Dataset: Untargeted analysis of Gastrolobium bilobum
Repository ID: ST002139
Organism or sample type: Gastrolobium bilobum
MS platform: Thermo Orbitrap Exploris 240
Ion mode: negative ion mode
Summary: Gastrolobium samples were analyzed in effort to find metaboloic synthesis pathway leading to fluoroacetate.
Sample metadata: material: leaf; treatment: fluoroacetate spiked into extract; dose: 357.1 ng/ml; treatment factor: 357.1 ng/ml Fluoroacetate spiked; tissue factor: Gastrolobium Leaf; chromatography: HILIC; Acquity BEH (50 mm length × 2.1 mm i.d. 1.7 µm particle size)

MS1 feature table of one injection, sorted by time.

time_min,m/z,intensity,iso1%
0.80,149.0455,2.0e5,-
0.80,101.0244,1.7e5,-
0.80,234.9726,6.0e4,-
0.81,212.0412,1.5e5,-
0.81,363.1199,7.2e4,-
0.81,187.0193,6.2e4,-
0.81,348.0339,4.6e4,-
0.81,113.9890,8.0e4,-
0.81,93.0079,4.2e5,-
0.81,185.0222,1.7e5,-
0.81,195.0510,8.4e4,-
0.81,296.1364,4.8e4,-
0.81,236.8305,4.6e4,-
0.81,119.0350,7.2e4,-
0.81,512.2039,5.8e4,-
0.82,231.9456,1.9e5,-
0.82,263.0384,1.3e5,-
0.82,233.9433,1.3e5,-
0.82,415.0859,6.7e4,-
0.82,255.8222,9.9e4,-
0.82,348.1020,8.7e4,-
0.82,68.9958,7.7e4,-
0.83,365.0920,8.5e4,-
0.83,357.0981,7.5e4,-
0.83,337.0695,1.4e5,-
0.83,260.0887,5.5e4,-
0.84,180.9731,5.9e4,-
0.84,299.0405,6.6e4,-
0.84,102.9488,7.7e4,-
0.84,339.0667,5.2e4,-
0.84,388.0886,5.0e4,-
0.85,262.9754,8.7e4,-
0.85,119.9470,7.8e4,-
0.85,172.0209,1.6e5,-
0.85,88.0040,6.0e4,-
0.86,233.9725,4.1e5,-
0.86,498.0243,7.4e4,-
0.87,320.9807,4.9e4,-
0.87,135.0444,1.1e5,-
0.87,198.0399,1.0e5,-
0.87,199.8868,4.9e4,-
0.87,333.1195,4.8e4,-
0.87,170.0239,5.3e5,-
0.87,345.1192,1.0e5,-
0.87,215.8767,4.6e4,-
0.87,180.0527,1.4e5,-
0.88,249.0436,1.9e5,-
0.88,143.0351,5.8e4,-
0.88,235.0583,9.7e4,-
0.88,362.1095,5.4e4,-
0.88,91.0000,3.3e5,-
0.88,318.9396,4.5e4,-
0.89,91.0002,3.6e5,-
0.89,134.8946,1.3e5,-
0.89,462.1618,6.8e4,-
0.89,316.7392,4.4e4,-
0.89,189.9316,7.4e4,-
0.89,135.0444,6.1e4,-
0.90,288.9654,1.3e5,-
0.90,197.8080,5.7e4,-
0.90,386.8412,4.6e4,-
0.90,381.0675,2.0e5,20
0.90,257.0280,1.1e5,-
0.90,117.0193,4.6e4,-
0.91,274.0182,1.1e5,-
0.91,157.9314,4.4e4,-
0.91,72.9931,1.2e5,-
0.91,213.0171,2.8e5,-
0.91,100.0040,2.2e5,-
0.92,129.0193,3.7e5,-
0.92,99.0087,3.3e5,-
0.92,240.0361,5.4e5,8
0.92,215.0142,9.8e4,-
0.92,159.0299,4.4e4,-
0.92,177.0404,3.2e5,-
0.92,187.0193,5.2e4,-
0.92,341.0302,4.4e4,-
0.92,223.0459,1.7e5,-
0.92,68.9958,7.9e4,-
0.92,230.0129,7.2e4,-
0.92,235.0208,6.2e4,-
0.93,212.0412,8.1e4,-
0.93,291.0335,1.9e5,-
0.93,195.0510,1.4e5,-
0.93,263.0392,7.0e4,-
0.93,163.9288,4.4e4,-
0.93,149.0455,1.6e5,-
0.93,131.0350,6.5e4,-
0.93,185.0222,1.0e5,-
0.93,102.9488,8.5e4,-
0.94,337.0687,1.7e5,-
0.94,172.0252,7.7e4,-
0.94,339.0666,6.3e4,-
0.94,68.0142,5.1e4,-
0.94,273.8911,4.9e4,-
0.94,150.0561,1.0e5,-
0.94,128.9596,1.4e5,-
0.94,173.0455,9.6e4,-
0.94,434.2113,8.1e4,-
0.94,415.0858,7.7e4,-
0.94,466.1928,4.5e4,-
0.95,129.0193,4.9e5,-
0.95,450.1980,2.9e5,-
0.95,449.2029,5.6e4,-
0.95,227.0613,4.5e4,-
0.95,423.1792,7.6e4,-
0.95,349.0776,6.3e4,-
0.96,433.2080,3.2e5,-
0.96,452.2142,1.0e5,-
0.96,451.2016,6.8e4,-
0.96,436.2270,4.3e4,-
0.96,315.8844,6.4e4,-
0.96,273.9423,7.6e4,-
0.96,304.0288,4.9e4,-
0.97,253.0314,1.3e5,-
0.97,173.0050,4.7e4,-
0.97,281.0514,1.4e5,-
0.97,226.0125,7.7e4,-
0.97,194.0459,6.8e4,-
0.97,399.9351,4.6e4,-
0.97,292.0310,2.5e5,-
0.97,281.0991,9.6e4,-
0.97,289.9239,5.3e4,-
0.98,227.0550,9.0e4,-
0.98,191.0561,6.8e4,-
0.98,318.0283,4.7e4,-
0.98,91.0086,1.4e5,-
0.98,101.9338,1.3e5,-
0.98,340.9215,1.0e5,-
0.98,98.9392,6.5e4,-
0.98,436.2270,4.8e4,-
0.98,303.0811,4.5e4,-
0.99,85.0294,5.4e5,-
0.99,57.0346,2.6e5,-
0.99,307.9347,1.8e5,-
0.99,63.5042,6.5e4,-
0.99,257.0228,6.1e4,-
0.99,371.0043,6.0e4,-
0.99,188.9418,5.0e4,-
0.99,113.9890,8.4e4,-
0.99,126.9050,6.2e4,-
1.00,218.1034,5.4e5,-
1.00,190.8425,8.1e4,-
1.00,345.9636,6.2e4,-
1.00,56.7494,5.8e4,-
1.00,230.9676,7.9e4,-
1.00,63.5042,7.8e4,-
1.00,273.9608,7.4e4,-
1.00,399.9352,7.3e4,-
1.00,422.9272,7.9e4,-
1.00,381.0312,7.9e4,-
1.01,392.1200,2.7e5,-
1.01,75.0087,1.1e5,-
1.01,289.9242,6.5e4,-
1.01,354.9952,5.9e4,-
1.01,209.9893,1.3e5,-
1.01,447.0937,1.1e5,-
1.01,318.9320,7.8e4,-
1.02,308.9841,2.7e5,-
1.02,405.0061,1.7e5,-
1.02,393.0308,9.6e4,-
1.02,56.7495,8.3e4,-
1.02,415.0129,2.6e5,-
1.02,435.9584,2.3e5,-
1.02,324.9581,1.6e5,-
1.02,253.9930,1.2e5,-
1.02,80.9748,1.1e5,-
1.02,183.9865,9.7e4,-
1.02,336.9991,8.5e4,-
1.02,113.9907,6.3e4,-
1.02,365.0725,3.1e5,-
1.02,280.9159,1.1e5,-
1.02,156.9754,9.1e4,-
1.02,61.9892,5.6e4,-
1.03,308.9555,2.2e5,-
1.03,430.9869,1.5e5,-
1.03,428.0320,8.0e4,-
1.03,80.9158,1.6e5,-
1.03,402.9464,1.0e5,-
1.03,337.0778,1.7e5,-
1.03,253.9392,1.1e5,-
1.03,182.9832,9.6e4,-
1.03,368.0439,8.3e4,-
1.03,227.0593,2.1e5,-
1.03,117.0193,1.4e5,-
1.03,68.0016,1.2e5,-
1.04,220.0180,4.9e5,-
1.04,256.9706,3.8e5,-
1.04,309.0463,2.8e5,-
1.04,189.0041,1.1e5,-
1.04,59.0133,1.1e5,-
1.04,231.9242,1.3e5,-
1.04,113.9911,1.3e5,-
1.04,331.9478,5.2e5,-
1.04,80.9169,3.9e5,-
1.04,78.9190,3.6e5,-
1.04,73.0295,2.7e5,-
1.04,227.9925,1.3e5,-
1.04,242.0000,1.2e5,-
1.04,224.7628,4.9e5,-
1.04,202.0851,1.3e5,-
1.04,384.9814,1.1e5,-
1.04,56.7495,8.9e4,-
1.04,447.9588,4.6e5,36
1.04,192.0231,3.0e5,-
1.04,257.9868,1.6e5,-
1.04,233.9298,1.0e5,-
1.05,182.9702,3.1e5,-
1.05,325.1845,1.2e5,-
1.05,383.0039,1.0e5,-
1.05,130.0227,3.2e5,-
1.05,356.0129,2.4e5,-
1.05,375.0158,1.2e5,-
1.05,166.9962,4.8e5,-
1.05,83.0138,3.3e5,-
1.05,190.0357,2.6e5,-
1.05,401.9481,2.2e5,-
1.05,174.0169,2.1e5,-
1.05,425.0030,1.6e5,-
1.05,113.9902,1.4e5,-
1.05,61.9894,1.4e5,-
1.05,63.5043,1.2e5,-
1.05,257.0231,9.9e4,-
1.05,220.7668,2.6e5,-
1.05,101.0244,2.6e5,-
1.05,669.1312,2.5e5,-
1.05,503.1958,2.3e5,-
1.05,517.2114,1.4e5,-
1.05,288.9571,1.1e5,-
1.06,61.9876,2.9e5,-
1.06,290.9544,2.2e5,-
1.06,221.0189,1.1e5,-
1.06,367.0885,1.1e5,-
1.06,332.9493,1.0e5,-
1.06,212.9793,9.4e4,-
1.06,418.9553,2.5e5,-
1.06,78.9178,1.6e5,-
1.06,80.9748,1.1e5,-
1.06,180.8129,3.6e5,-
1.06,239.0295,2.5e5,-
1.06,245.0069,1.9e5,-
1.06,226.7609,1.2e5,-
1.07,259.0071,3.3e5,-
1.07,410.0212,2.6e5,-
1.07,272.0260,2.4e5,-
1.07,554.9965,2.0e5,-
1.07,238.0092,1.9e5,-
1.07,405.0061,1.5e5,-
1.07,101.0130,9.7e4,-
1.07,428.0325,9.0e4,-
1.07,63.5043,1.3e5,-
1.07,182.9939,1.3e5,-
1.07,291.9469,1.2e5,-
1.07,393.0312,1.1e5,-
1.07,385.0515,5.2e5,-
1.07,93.0079,5.2e5,-
1.07,272.9347,3.3e5,-
1.07,115.0037,1.6e5,-
1.07,61.9894,1.4e5,-
1.07,371.0652,1.1e5,-
1.07,100.0121,4.4e5,-
1.07,197.0067,1.6e5,-
1.07,163.0248,1.3e5,-
1.07,368.0439,1.3e5,-
1.08,176.8173,5.1e5,-
1.08,175.0134,2.9e5,-
1.08,296.9816,1.0e5,-
1.08,147.0299,3.0e5,-
1.08,209.9893,2.4e5,-
1.08,182.9832,1.1e5,-
1.08,129.9364,1.0e5,-
1.08,145.0143,4.9e5,-
1.08,150.0560,1.2e5,-
1.08,350.0332,9.6e4,-
1.08,386.0728,4.6e5,-
1.08,250.0027,3.2e5,-
1.08,68.0016,2.0e5,-
1.08,75.0087,8.7e4,-
1.09,177.0405,2.5e5,-
1.09,337.0190,1.3e5,-
1.09,322.1142,1.1e5,-
1.09,307.0172,2.5e5,-
1.09,321.0463,7.5e4,-
1.09,113.9914,1.0e5,-
1.09,336.9989,2.3e5,-
1.09,144.0020,2.1e5,-
1.09,195.1068,2.1e5,-
1.09,275.0409,1.2e5,-
1.10,349.0303,5.6e5,-
1.10,339.1047,1.4e5,-
1.10,351.0567,1.1e5,-
1.10,353.1089,1.1e5,-
1.10,102.0196,5.8e4,-
1.10,223.0460,4.8e5,-
1.10,120.0316,2.1e5,-
1.10,357.0048,1.8e5,-
1.10,364.0522,2.9e5,-
1.10,382.0626,2.2e5,-
1.10,344.9788,6.0e4,-
1.11,281.0513,2.5e5,-
1.11,263.0407,1.0e5,-
1.11,88.0040,8.6e4,-
1.11,159.0299,8.4e4,-
1.11,291.9475,7.7e4,-
1.11,173.0455,1.0e5,-
1.11,291.0347,9.0e4,-
1.12,434.0941,1.7e5,-
1.12,213.0164,9.0e4,-
1.12,228.0838,1.5e5,-
1.12,240.0361,1.4e5,-
1.12,91.0102,8.5e4,-
1.12,100.0041,6.0e4,-
1.12,295.0309,5.3e4,-
1.12,128.9596,1.4e5,-
1.12,369.0859,6.7e4,-
1.12,390.8702,6.5e4,-
1.12,242.0670,1.7e5,-
1.12,434.2111,7.6e4,-
1.13,262.9052,6.8e4,-
1.13,280.0310,1.9e5,-
1.13,254.0013,1.4e5,-
1.13,340.9213,9.5e4,-
1.13,253.9930,7.8e4,-
1.13,257.0228,4.5e4,-
1.13,433.2079,2.2e5,-
1.13,253.0314,2.1e5,-
1.13,227.0112,9.3e4,-
1.13,245.0069,9.1e4,-
1.13,145.9236,4.7e4,-
1.13,91.0002,3.5e5,-
1.13,551.2709,2.0e5,34
1.13,71.0138,1.5e5,-
1.13,325.1843,5.8e4,-
1.13,180.8128,5.5e4,-
1.13,358.9322,5.2e4,-
1.13,288.9490,5.1e4,-
1.13,365.0213,5.0e4,-
1.14,568.2609,1.4e5,32
1.14,280.9157,1.1e5,-
1.14,287.1502,8.0e4,-
1.14,289.9240,6.2e4,-
1.14,451.2016,5.1e4,-
1.14,355.0237,4.8e4,-
1.14,162.9399,5.0e4,-
1.14,436.8750,7.0e4,-
1.14,450.1979,1.6e5,-
1.14,215.0925,4.7e4,-
1.15,272.0260,2.6e5,-
1.15,68.9958,8.6e4,-
1.15,257.0229,5.0e4,-
1.15,192.0231,6.0e4,-
1.15,288.0055,4.9e4,-
1.16,291.0723,4.8e4,-
1.16,203.0753,4.4e4,-
1.16,417.0787,1.4e5,-
1.16,184.0365,5.4e4,-
1.16,173.0052,5.0e4,-
1.16,68.0142,4.9e4,-
1.16,317.0881,1.3e5,-
1.16,351.0568,4.4e4,-
1.17,280.0423,1.2e5,-
1.17,323.0233,9.1e4,-
1.17,383.9901,5.8e4,-
1.17,235.9970,5.7e4,-
1.17,334.0781,4.7e4,-
1.17,149.0455,3.2e5,-
1.17,102.9488,1.3e5,-
1.17,342.9869,9.4e4,-
1.17,441.1615,8.8e4,-
1.17,311.0497,6.4e4,-
1.17,262.9052,5.5e4,-
1.17,195.0510,5.0e5,10
1.17,129.9758,9.4e4,-
1.17,226.0124,8.9e4,-
1.17,162.9399,6.0e4,-
1.17,131.0350,5.6e4,-
1.17,73.0295,5.6e4,-
1.18,290.0714,2.9e5,-
1.18,146.0347,6.0e4,-
1.18,143.0351,4.4e4,-
1.18,281.0360,3.7e5,15
1.18,439.1820,7.6e4,-
1.18,68.9958,6.6e4,-
1.18,326.9034,4.6e4,-
1.18,358.0586,1.0e5,-
1.18,391.1361,7.6e4,-
1.18,340.0970,6.6e4,-
1.18,407.0520,1.7e5,-
1.18,456.1724,8.1e4,-
1.18,144.9433,6.6e4,-
1.18,347.0982,4.7e4,-
1.19,325.1140,3.2e5,-
1.19,325.0777,1.2e5,-
1.19,248.9218,1.1e5,-
1.19,339.0933,4.1e5,-
1.19,212.0412,1.6e5,-
1.19,315.0855,6.4e4,-
1.19,393.1016,6.8e4,-
1.19,342.1042,5.5e5,15
1.19,189.9315,1.3e5,-
